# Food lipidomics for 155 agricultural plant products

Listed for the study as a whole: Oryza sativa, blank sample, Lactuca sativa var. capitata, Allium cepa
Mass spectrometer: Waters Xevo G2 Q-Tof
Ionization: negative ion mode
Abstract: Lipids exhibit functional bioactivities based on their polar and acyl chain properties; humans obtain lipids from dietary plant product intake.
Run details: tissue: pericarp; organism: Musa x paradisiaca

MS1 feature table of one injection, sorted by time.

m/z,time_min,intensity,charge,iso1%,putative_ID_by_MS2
160.842,0.05,1.1e3,-,-,
221.839,0.06,1.1e3,-,-,
195.807,0.08,9.9e2,-,-,
162.838,0.12,9.5e2,-,-,
195.810,0.12,8.8e2,-,-,
219.846,0.12,1.1e3,-,-,
176.840,0.19,1.0e3,-,-,
187.859,0.20,8.5e2,-,-,
219.844,0.21,1.2e3,-,-,
404.105,0.22,7.0e3,1,13,
176.843,0.22,1.8e3,-,-,
379.085,0.22,1.7e3,-,-,
865.194,0.24,1.8e3,-,-,
655.189,0.26,1.1e5,1,35,
613.178,0.26,4.8e4,1,25,
697.200,0.26,4.0e4,-,-,
341.108,0.26,3.0e4,-,-,
173.008,0.26,1.1e4,-,-,
142.998,0.26,1.0e4,-,-,
571.166,0.26,6.3e3,-,-,
671.185,0.26,6.0e3,1,31,
179.056,0.26,5.2e3,-,-,
577.138,0.26,3.6e3,-,-,
112.987,0.26,3.6e3,-,-,
113.023,0.26,3.0e3,-,-,
387.118,0.26,2.7e3,-,-,
290.075,0.26,2.5e3,-,-,
152.070,0.26,2.5e3,-,-,
143.033,0.26,1.9e3,-,-,
167.034,0.26,1.4e3,-,-,
161.043,0.26,1.3e3,-,-,
287.055,0.26,1.3e3,-,-,
431.197,0.26,1.2e3,-,-,
643.185,0.26,1.1e3,-,-,
151.039,0.26,1.1e3,-,-,
175.021,0.26,1.0e3,-,-,
284.065,0.29,3.1e3,-,-,
133.050,0.29,1.1e3,-,-,
449.106,0.29,9.8e2,-,-,
162.018,0.29,8.6e2,-,-,
178.842,0.33,3.4e3,-,-,
760.195,0.33,1.3e3,1,46,
691.166,0.33,9.1e2,-,-,
100.932,0.33,8.9e2,-,-,
134.865,0.40,1.0e3,-,-,
132.867,0.40,8.7e2,-,-,
178.977,0.41,9.8e2,-,-,
180.922,0.41,1.2e3,-,-,
206.971,0.41,9.9e2,-,-,
210.950,0.43,9.3e2,-,-,
109.038,0.43,8.7e2,-,-,
221.842,0.49,1.5e3,-,-,
197.806,0.51,9.4e2,-,-,
197.807,0.59,9.3e2,-,-,
195.811,0.60,1.0e3,-,-,
109.040,0.64,8.4e2,-,-,
180.842,0.66,1.4e3,-,-,
221.844,0.70,9.1e2,-,-,
195.808,0.70,8.5e2,-,-,
180.839,0.74,8.8e2,-,-,
219.844,0.78,1.3e3,-,-,
210.949,0.81,9.6e2,-,-,
197.810,0.85,9.2e2,-,-,
195.811,0.85,9.3e2,-,-,
180.839,0.87,1.3e3,-,-,
176.843,0.92,1.4e3,-,-,
219.845,0.94,1.7e3,-,-,
142.883,0.94,9.2e2,-,-,
265.148,0.94,9.0e2,-,-,
178.842,0.98,2.2e3,-,-,
221.839,1.05,1.3e3,-,-,
221.844,1.11,1.2e3,-,-,
180.840,1.12,8.7e2,-,-,
197.809,1.13,1.3e3,-,-,
109.041,1.16,9.1e2,-,-,
210.950,1.17,8.2e2,-,-,
221.844,1.21,1.3e3,-,-,
219.846,1.24,1.6e3,-,-,
195.812,1.28,1.0e3,-,-,
311.170,1.30,1.1e3,-,-,
180.841,1.31,9.0e2,-,-,
474.263,1.34,1.5e3,-,-,
195.813,1.37,8.9e2,-,-,
195.810,1.39,9.4e2,-,-,
197.808,1.39,1.2e3,-,-,
562.313,1.42,8.7e2,-,-,
178.842,1.43,2.5e3,-,-,
180.839,1.44,1.6e3,-,-,
219.847,1.47,2.0e3,-,-,
560.318,1.48,9.2e2,-,-,
559.313,1.52,3.4e3,-,-,
513.313,1.52,1.1e3,1,25,
325.184,1.53,2.1e3,-,-,
297.871,1.54,8.9e2,-,-,
257.818,1.55,1.0e3,-,-,
219.844,1.57,1.6e3,-,-,
221.843,1.58,1.7e3,-,-,
571.286,1.59,9.4e2,-,-,
197.809,1.64,1.4e3,-,-,
195.808,1.66,8.3e2,-,-,
180.838,1.66,1.2e3,-,-,
483.274,1.69,1.4e3,-,-,
197.806,1.72,1.4e3,-,-,
158.978,1.72,9.5e2,-,-,
180.840,1.72,1.1e3,-,-,
476.279,1.73,2.9e3,-,-,
176.843,1.73,1.4e3,-,-,
564.332,1.73,1.4e3,-,-,
339.200,1.78,1.9e3,-,-,
485.282,1.80,1.1e4,1,32,
561.331,1.80,9.2e2,-,-,
197.806,1.83,1.0e3,-,-,
219.845,1.84,1.9e3,-,-,
699.379,1.86,1.5e3,1,27,
180.837,1.87,1.1e3,-,-,
100.933,1.88,9.8e2,-,-,
540.330,1.90,4.3e3,1,27,
480.309,1.92,1.0e3,-,-,
452.278,1.93,1.2e4,1,32,LPE 16:0; C21H44NO7P [M-H]-
905.574,1.94,9.4e2,-,-,
221.843,1.95,1.1e3,-,-,
176.844,1.97,1.0e3,-,-,
257.819,2.02,8.5e2,-,-,
221.844,2.03,1.1e3,-,-,
197.808,2.04,1.5e3,-,-,
478.296,2.04,1.1e3,-,-,
221.845,2.08,1.4e3,-,-,
180.840,2.11,1.0e3,-,-,
221.842,2.13,1.0e3,-,-,
195.810,2.14,1.3e3,-,-,
610.373,2.17,1.6e4,1,32,
550.352,2.17,1.8e3,-,-,
600.346,2.18,1.1e3,-,-,
627.364,2.19,1.2e3,-,-,
176.843,2.21,1.8e3,-,-,
221.844,2.27,1.2e3,-,-,
257.820,2.31,8.6e2,-,-,
221.842,2.32,1.1e3,-,-,
195.813,2.33,1.2e3,-,-,
197.807,2.33,1.9e3,-,-,
199.802,2.34,1.1e3,-,-,
219.846,2.36,1.8e3,1,9,
377.143,2.38,1.5e3,-,-,
440.055,2.38,1.5e3,1,17,
277.217,2.39,2.2e4,1,21,
221.844,2.39,1.6e3,-,-,
438.056,2.39,1.0e3,1,30,
475.369,2.39,1.0e3,-,-,
378.144,2.39,8.4e2,-,-,
480.313,2.42,1.6e3,-,-,
568.362,2.42,8.5e2,-,-,
257.819,2.43,9.9e2,-,-,
176.843,2.48,1.5e3,-,-,
180.840,2.49,9.6e2,-,-,
195.809,2.49,1.0e3,-,-,
195.812,2.53,1.1e3,-,-,
299.198,2.58,1.2e3,-,-,
221.842,2.60,1.1e3,-,-,
255.820,2.62,1.1e3,-,-,
219.846,2.66,2.1e3,-,-,
176.843,2.66,1.4e3,-,-,
379.158,2.66,1.1e3,-,-,
279.232,2.67,1.0e4,1,25,
221.843,2.67,1.2e3,-,-,
195.810,2.72,1.3e3,-,-,
158.974,2.74,9.0e2,-,-,
257.818,2.74,8.8e2,-,-,
255.822,2.77,8.5e2,-,-,
503.397,2.80,1.8e3,-,-,
195.812,2.82,1.4e3,-,-,
158.978,2.83,8.2e2,-,-,
109.040,2.84,9.9e2,-,-,
221.843,2.86,1.3e3,-,-,
180.839,2.86,1.0e3,-,-,
176.845,2.87,2.5e3,-,-,
508.341,2.87,1.2e3,-,-,
195.809,2.87,8.9e2,-,-,
255.232,2.89,3.4e3,-,-,
255.822,2.90,1.3e3,-,-,
355.156,2.90,8.6e2,-,-,
100.933,2.90,1.8e3,-,-,
606.414,2.91,8.9e2,-,-,
221.843,2.95,1.3e3,-,-,
197.807,2.96,1.4e3,-,-,
176.843,2.96,1.6e3,-,-,
575.397,2.97,3.4e3,1,41,
605.404,2.99,5.5e3,1,50,
596.376,2.99,9.7e2,1,55,
195.811,3.12,1.4e3,-,-,
734.478,3.13,2.8e3,1,43,
109.040,3.16,8.2e2,-,-,
619.420,3.17,1.2e4,1,40,
609.391,3.17,2.9e3,1,40,
837.480,3.21,1.0e3,1,63,
853.487,3.22,3.4e3,1,55,
834.547,3.22,2.0e3,1,42,
633.434,3.25,5.0e3,1,38,
599.388,3.25,1.8e3,-,-,
180.838,3.25,1.6e3,-,-,
607.420,3.26,2.1e4,1,38,
598.395,3.26,2.0e3,-,-,
599.395,3.26,1.9e3,-,-,
610.394,3.28,2.4e3,-,-,
619.421,3.30,2.7e4,1,42,
612.395,3.30,1.1e3,-,-,
603.429,3.30,9.4e2,-,-,
736.491,3.32,1.1e4,1,43,C41H72NO8P [M-H]-
283.264,3.34,1.8e3,-,-,
765.477,3.34,8.3e2,-,-,
839.494,3.38,3.0e3,-,-,
639.426,3.38,1.1e3,-,-,
621.436,3.40,5.2e4,1,46,
855.504,3.40,5.5e3,1,43,
817.486,3.40,3.0e3,1,49,
635.451,3.40,1.4e3,-,-,
638.427,3.40,1.3e3,-,-,
1197.872,3.40,1.1e3,-,-,
180.842,3.40,9.8e2,-,-,
611.406,3.41,1.2e4,1,40,
487.383,3.41,2.2e3,-,-,
805.492,3.45,8.8e2,-,-,
197.808,3.46,8.3e2,-,-,
550.391,3.47,1.5e3,-,-,
738.506,3.48,1.1e4,1,58,C41H74NO8P [M-H]-
767.485,3.50,1.8e3,1,53,
999.572,3.50,1.6e3,1,24,
705.455,3.50,1.1e3,-,-,
981.577,3.52,3.0e4,1,60,
815.497,3.52,1.2e4,1,46,
935.571,3.52,3.3e3,1,64,
971.549,3.52,2.6e3,1,85,
176.843,3.52,1.5e3,-,-,
1095.562,3.52,9.7e2,1,84,
831.501,3.54,7.5e4,1,50,PI 34:3; C43H77O13P [M-H]-
661.463,3.56,8.5e2,-,-,
857.517,3.58,2.2e3,1,75,
819.500,3.60,2.5e3,1,28,
822.526,3.61,1.8e4,1,48,PC 36:6; C44H76NO8P [M+HCOO]-
491.373,3.61,1.3e3,-,-,
756.485,3.61,9.6e2,-,-,
743.485,3.63,2.9e4,1,41,PG 34:3; C40H73O10P [M-H]-
734.476,3.63,1.8e4,1,43,PE 36:6; C41H70NO8P [M-H]-
684.452,3.63,9.3e2,1,69,
564.404,3.65,2.5e3,-,-,
845.518,3.67,1.9e3,1,76,
779.497,3.67,1.4e3,-,-,
817.514,3.69,8.7e3,1,47,
974.563,3.69,1.0e3,-,-,
833.516,3.71,5.9e4,1,50,PI 34:2; C43H79O13P [M-H]-
983.592,3.71,2.0e4,1,55,
446.376,3.75,1.5e3,-,-,
819.529,3.77,8.2e4,1,56,
836.522,3.77,9.3e3,1,47,
811.506,3.77,3.4e3,-,-,
158.976,3.77,1.6e3,-,-,
859.542,3.77,1.2e3,-,-,
773.516,3.77,1.2e3,-,-,
824.548,3.79,2.4e4,1,49,PC 36:5; C44H78NO8P [M+HCOO]-
843.523,3.79,1.2e3,-,-,
736.495,3.82,3.1e4,1,47,PE 36:5; C41H72NO8P [M-H]-
745.506,3.82,2.5e4,1,45,PG 34:2; C40H75O10P [M-H]-
793.519,3.82,1.1e4,1,44,SQDG 32:0; C41H78O12S [M-H]-
683.467,3.82,3.4e3,1,29,
765.519,3.82,3.1e3,-,-,
698.473,3.82,2.9e3,-,-,
786.524,3.82,1.8e3,-,-,
707.479,3.82,8.6e2,-,-,
774.535,3.85,1.0e3,1,38,
959.598,3.87,3.3e4,1,52,
976.589,3.87,4.2e3,-,-,
847.533,3.87,1.3e3,-,-,
710.489,3.87,8.4e2,-,-,
913.590,3.89,3.0e3,-,-,
180.840,3.89,1.4e3,-,-,
978.585,3.89,1.2e3,-,-,
985.614,3.91,1.7e4,1,61,
1003.606,3.91,1.7e3,-,-,
835.544,3.93,1.6e3,-,-,
817.533,3.93,1.2e3,-,-,
721.505,3.95,2.2e4,1,49,PG 32:0; C38H75O10P [M-H]-
712.494,3.97,6.0e4,1,46,PE 34:3; C39H72NO8P [M-H]-
800.547,3.97,3.7e4,1,52,PC 34:3; C42H78NO8P [M+HCOO]-
821.545,3.97,2.2e4,1,53,
838.533,3.97,3.0e3,1,37,
811.515,3.97,2.8e3,-,-,
1490.044,3.97,2.3e3,-,-,
1468.044,3.97,2.1e3,-,-,
383.352,4.01,1.2e3,-,-,
768.537,4.01,1.2e3,-,-,
788.556,4.01,1.0e3,-,-,
1494.039,4.01,8.4e2,-,-,
738.510,4.04,2.5e4,-,-,PE 36:4; C41H74NO8P [M-H]-
826.560,4.04,1.4e4,1,54,
747.517,4.04,4.8e3,-,-,
740.521,4.04,4.0e3,1,18,
685.483,4.04,2.7e3,-,-,
700.494,4.04,2.5e3,-,-,
861.555,4.04,1.4e3,-,-,
961.611,4.06,4.0e4,1,57,
978.600,4.09,5.5e3,1,44,
951.580,4.09,4.7e3,1,65,
915.608,4.09,4.2e3,1,50,
1076.590,4.09,1.5e3,-,-,
1013.585,4.09,1.1e3,-,-,
158.977,4.11,1.1e3,-,-,
688.490,4.11,8.2e2,-,-,
776.545,4.12,1.1e3,1,57,
735.517,4.12,9.9e2,-,-,
797.542,4.15,3.5e3,1,56,
814.545,4.15,3.0e3,-,-,
726.507,4.16,1.9e3,1,46,
787.510,4.16,1.8e3,-,-,
793.535,4.16,1.5e3,1,57,
714.508,4.20,7.0e4,1,46,PE 34:2; C39H74NO8P [M-H]-
802.561,4.20,2.8e4,1,49,
823.557,4.20,6.7e3,1,62,
1430.020,4.20,4.6e3,1,92,
1472.071,4.20,3.2e3,1,108,
1493.066,4.20,2.1e3,1,97,
816.538,4.20,1.6e3,-,-,
987.627,4.22,7.4e3,1,64,
841.552,4.22,1.7e3,-,-,
977.612,4.22,1.2e3,-,-,
937.609,4.24,2.5e3,1,75,
975.626,4.24,1.3e3,-,-,
742.533,4.29,1.8e3,-,-,
749.533,4.32,7.2e3,1,37,PG 34:0; C40H79O10P [M-H]-
963.628,4.32,2.6e3,1,58,
180.842,4.32,2.0e3,-,-,
792.538,4.32,1.9e3,1,70,
808.552,4.33,4.0e3,1,43,
790.560,4.33,2.9e3,-,-,
817.577,4.33,2.5e3,-,-,
953.599,4.33,1.6e3,1,37,
819.551,4.33,1.5e3,-,-,
695.462,4.35,8.2e2,-,-,
740.525,4.36,8.9e3,1,47,PE 36:3; C41H76NO8P [M-H]-
795.557,4.37,1.1e3,-,-,
443.354,4.38,3.8e3,1,39,
621.518,4.38,1.3e3,-,-,
766.534,4.38,1.2e3,1,26,
828.575,4.39,7.0e3,1,46,
799.559,4.39,4.1e3,1,66,
728.523,4.41,3.1e3,1,43,
1103.617,4.43,1.7e3,-,-,
989.640,4.46,5.2e4,1,63,
979.613,4.46,4.5e4,-,-,
981.611,4.46,2.1e4,-,-,
1006.630,4.46,1.5e4,1,64,
716.523,4.46,1.2e4,-,-,PE 34:1; C39H76NO8P [M-H]-
825.571,4.46,7.4e3,1,56,
943.632,4.46,5.8e3,1,52,
842.570,4.46,4.6e3,-,-,
818.549,4.46,2.9e3,-,-,
669.453,4.46,2.7e3,1,32,
176.843,4.46,2.6e3,-,-,
792.527,4.46,2.1e3,-,-,
695.459,4.46,1.7e3,1,31,
693.448,4.46,1.5e3,-,-,
820.544,4.46,1.1e3,1,32,
804.575,4.49,9.8e4,1,47,C44H83NO9 [M+Cl]-
784.548,4.49,1.4e4,-,-,
883.585,4.49,1.1e3,-,-,
672.468,4.49,8.5e2,1,43,
814.604,4.53,7.6e4,-,-,C45H84NO11-
831.594,4.53,7.2e4,-,-,
928.581,4.53,2.0e4,-,-,
833.600,4.53,1.1e4,-,-,
178.841,4.53,5.7e3,-,-,
180.839,4.53,2.0e3,-,-,
872.615,4.53,9.2e2,-,-,
742.538,4.62,1.6e4,1,44,
803.554,4.62,1.0e3,-,-,
965.638,4.63,1.4e3,1,63,
1015.661,4.63,1.1e3,1,85,
1003.652,4.64,1.0e3,1,59,
830.592,4.66,6.4e3,-,-,PC 36:2; C44H84NO8P [M+HCOO]-
768.549,4.66,1.2e3,-,-,
808.590,4.66,9.6e2,-,-,
367.356,4.68,1.1e3,-,-,
581.526,4.69,3.7e3,1,43,
598.513,4.69,1.2e3,-,-,
817.623,4.69,1.0e3,-,-,
991.662,4.71,1.3e3,-,-,
847.587,4.71,8.2e2,-,-,
869.608,4.72,8.6e2,-,-,
670.454,4.75,9.0e2,-,-,
882.553,4.75,8.6e2,-,-,
828.618,4.75,5.5e3,1,46,
845.611,4.75,2.7e3,1,51,
819.591,4.75,1.8e3,-,-,
447.385,4.75,3.0e3,1,35,
782.617,4.75,1.6e3,-,-,
831.592,4.76,1.8e3,-,-,
820.581,4.77,2.3e3,1,59,
942.596,4.77,1.4e3,-,-,
818.591,4.77,3.1e3,-,-,
840.575,4.77,9.7e2,-,-,
197.808,4.77,9.6e2,-,-,
848.583,4.79,8.4e2,-,-,
